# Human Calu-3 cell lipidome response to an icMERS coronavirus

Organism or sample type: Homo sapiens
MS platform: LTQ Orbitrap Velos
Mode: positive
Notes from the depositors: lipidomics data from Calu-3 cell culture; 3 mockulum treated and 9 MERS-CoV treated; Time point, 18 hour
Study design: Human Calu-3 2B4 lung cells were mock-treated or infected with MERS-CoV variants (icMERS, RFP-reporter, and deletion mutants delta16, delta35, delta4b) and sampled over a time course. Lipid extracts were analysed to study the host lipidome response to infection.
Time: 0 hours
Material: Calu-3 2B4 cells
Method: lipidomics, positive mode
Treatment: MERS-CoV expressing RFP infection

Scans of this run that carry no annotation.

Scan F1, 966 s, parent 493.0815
over 30%:
475.3860, 476.1552
5 to 30%:
118.9654, 433.3797, 474.3994
up to 5%:
364.3984, 393.4525, 405.4077, 419.3648, 421.1477, 431.4850, 437.2513, 484.1574

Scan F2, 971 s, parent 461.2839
over 30%:
443.3714
5 to 30%:
289.2658, 339.1651, 376.0769, 376.9648, 387.1591, 401.3169, 403.2646, 405.3112, 419.1314, 425.5073, 442.5283, 444.3468, 452.9103

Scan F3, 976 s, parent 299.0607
over 30%:
270.3010, 281.1884, 283.0699
5 to 30%:
135.0341, 149.0590, 199.0536, 239.0527, 243.1534, 253.2673, 255.1877, 257.1349, 263.1953, 264.2528, 271.2703

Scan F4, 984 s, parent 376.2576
over 30%:
293.1785, 302.1671, 358.2124
5 to 30%:
209.2002, 255.2306, 270.3059, 290.9283, 292.2454, 294.1775, 303.2536, 319.2868, 320.3362, 359.2866
up to 5%:
360.0844

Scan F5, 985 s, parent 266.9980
over 30%:
249.2086
5 to 30%:
149.1458, 151.1352, 155.1254, 165.0648, 169.0472, 179.1720, 191.1863, 207.1499, 209.1332, 211.0672, 221.2217, 231.1882, 248.2413

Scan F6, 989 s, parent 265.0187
over 30%:
247.1669
5 to 30%:
108.9310, 123.0131, 137.1084, 149.1437, 151.1225, 163.1098, 165.1625, 177.1366, 195.1830, 205.0654, 206.0891, 207.0476, 219.1937

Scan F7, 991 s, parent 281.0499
over 30%:
263.2291
5 to 30%:
169.0969, 221.1995, 223.1661, 235.2483, 245.2247, 264.2538
up to 5%:
123.1244, 137.1282, 151.1123, 165.1228, 179.2078, 239.2283, 246.3076

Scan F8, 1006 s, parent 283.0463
over 30%:
247.2236, 265.2718
5 to 30%:
177.1189, 248.2354, 266.2600
up to 5%:
111.0559, 149.0507, 151.1175, 163.1219, 165.1023, 170.1121, 184.1678, 198.1684, 212.1677

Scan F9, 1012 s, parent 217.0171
over 30%:
155.0299, 157.0426, 158.0374, 173.1170, 175.9702, 199.0838
5 to 30%:
129.1402, 133.0822, 147.0591, 149.0925, 161.1553, 175.1955, 189.1344, 199.9869

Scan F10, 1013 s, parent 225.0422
over 30%:
207.1089
5 to 30%:
109.0887, 123.1227, 137.0978, 151.1155, 165.0918, 179.1552, 183.1183, 189.1827, 197.2356, 208.1527, 208.9755
up to 5%:
95.0922, 164.1087

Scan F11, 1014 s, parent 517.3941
over 30%:
431.4086, 487.4514
5 to 30%:
362.2802, 363.3576, 364.3573, 390.3300, 461.3756, 499.4171
up to 5%:
360.3461, 444.4771, 500.4776

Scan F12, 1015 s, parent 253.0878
over 30%:
211.0111, 235.1875
5 to 30%:
97.0710, 109.0161, 123.0795, 137.0744, 151.1305, 165.2016, 169.1705, 193.0661, 195.0691, 197.1626, 217.2528, 236.2373

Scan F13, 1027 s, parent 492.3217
over 30%:
475.3702
5 to 30%:
379.3717, 380.2797, 474.4093, 483.8522
up to 5%:
407.8621, 419.3974, 432.4476, 436.3729, 448.3213

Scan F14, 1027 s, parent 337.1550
over 30%:
337.1555
up to 5%:
95.0854, 103.9953, 107.0843, 109.1008, 121.1010, 123.0793, 123.1167, 135.0810, 191.1789, 221.9676, 249.8696, 291.2636, 319.2632

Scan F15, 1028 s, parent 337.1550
over 30%:
319.2632
5 to 30%:
111.0628, 123.0461, 135.0638, 191.2301, 209.2640, 219.0557, 235.2262, 245.3049, 259.3194, 277.0806, 281.2026, 295.3040, 301.3477

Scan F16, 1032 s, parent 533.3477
over 30%:
515.3493
5 to 30%:
177.0249, 194.9698, 339.2920, 441.3890, 445.4510, 449.3613, 459.5225, 473.5004, 475.3535, 477.3568, 497.4202, 516.3583, 525.2319

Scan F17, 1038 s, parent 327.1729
over 30%:
207.0608, 250.9176, 309.2978
5 to 30%:
175.0309, 177.1117, 205.0801, 225.1770, 249.0244, 267.1411, 284.3500, 285.3325
up to 5%:
105.0561, 132.9590, 271.1697

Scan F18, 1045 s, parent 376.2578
over 30%:
293.1942, 358.3812, 359.2176
5 to 30%:
209.1920, 290.7391, 292.2829, 294.2971, 302.2413, 303.2932, 316.2530, 318.1141, 319.2235, 320.2651, 341.2267

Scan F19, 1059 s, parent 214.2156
over 30%:
114.0337, 157.9889, 196.1285, 197.1293
5 to 30%:
95.0998, 99.0036, 128.0356, 136.9553, 141.0465, 154.0382, 156.1040, 172.1627, 173.0007, 179.1812

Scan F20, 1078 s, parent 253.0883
over 30%:
235.1318
5 to 30%:
97.0580, 109.0992, 123.0085, 137.0402, 151.0100, 165.1417, 179.1970, 192.9997, 194.9524, 196.1253, 207.1582, 210.9501, 217.1145

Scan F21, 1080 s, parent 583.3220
over 30%:
341.2439, 565.2972
5 to 30%:
575.0291
up to 5%:
133.0377, 257.2262, 265.0788, 397.1540, 409.3496, 415.4054, 482.3377, 523.2914, 525.4207, 540.4155, 566.3719

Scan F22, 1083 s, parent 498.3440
over 30%:
184.0728, 185.0765, 186.0773
up to 5%:
104.1065, 366.0225, 480.3358

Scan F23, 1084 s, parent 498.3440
over 30%:
183.9534, 184.9724, 185.9592, 480.3418
5 to 30%:
481.3958
up to 5%:
413.9632, 438.2798, 439.3591, 440.3951, 442.3747, 462.4832, 478.4393

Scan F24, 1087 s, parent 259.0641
over 30%:
135.0885, 137.1450, 149.0412, 163.0981, 175.1142, 189.0755, 199.1268, 203.1355, 217.2277, 241.1975
5 to 30%:
161.0565, 185.1201, 201.1486, 242.1597

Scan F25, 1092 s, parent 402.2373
over 30%:
342.2716, 402.2378
5 to 30%:
240.2405
up to 5%:
128.9528, 144.1022, 145.1057, 239.2365, 283.2626, 318.1803, 341.2672, 343.2754

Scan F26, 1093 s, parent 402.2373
over 30%:
342.2709
5 to 30%:
84.9942, 239.2806, 240.1794, 283.1812, 318.2650, 341.2889, 343.2466, 384.2546, 385.2699
up to 5%:
144.0963, 345.1658, 356.2016, 383.3876

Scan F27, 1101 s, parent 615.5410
over 30%:
476.4346, 503.4514
5 to 30%:
460.4731, 477.4805, 502.4676, 504.4075, 598.5622
up to 5%:
140.0387, 348.3029, 364.2645, 475.5817, 486.5717, 557.3389, 597.5228

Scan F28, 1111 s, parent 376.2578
over 30%:
293.1641, 358.2668, 359.3460
5 to 30%:
209.0265, 217.2766, 278.3044, 291.9630, 302.2552, 316.2585, 317.1972, 319.2722, 320.2955, 332.2442, 340.3632

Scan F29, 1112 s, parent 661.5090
over 30%:
474.3985, 522.4195, 549.4725
5 to 30%:
139.9679, 492.4668, 508.3596, 514.5906, 518.4960, 543.4872, 556.4108, 575.4114, 603.4794, 629.5486, 643.6038

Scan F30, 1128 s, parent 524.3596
over 30%:
184.0731, 185.0767
5 to 30%:
186.0775
up to 5%:
104.1068
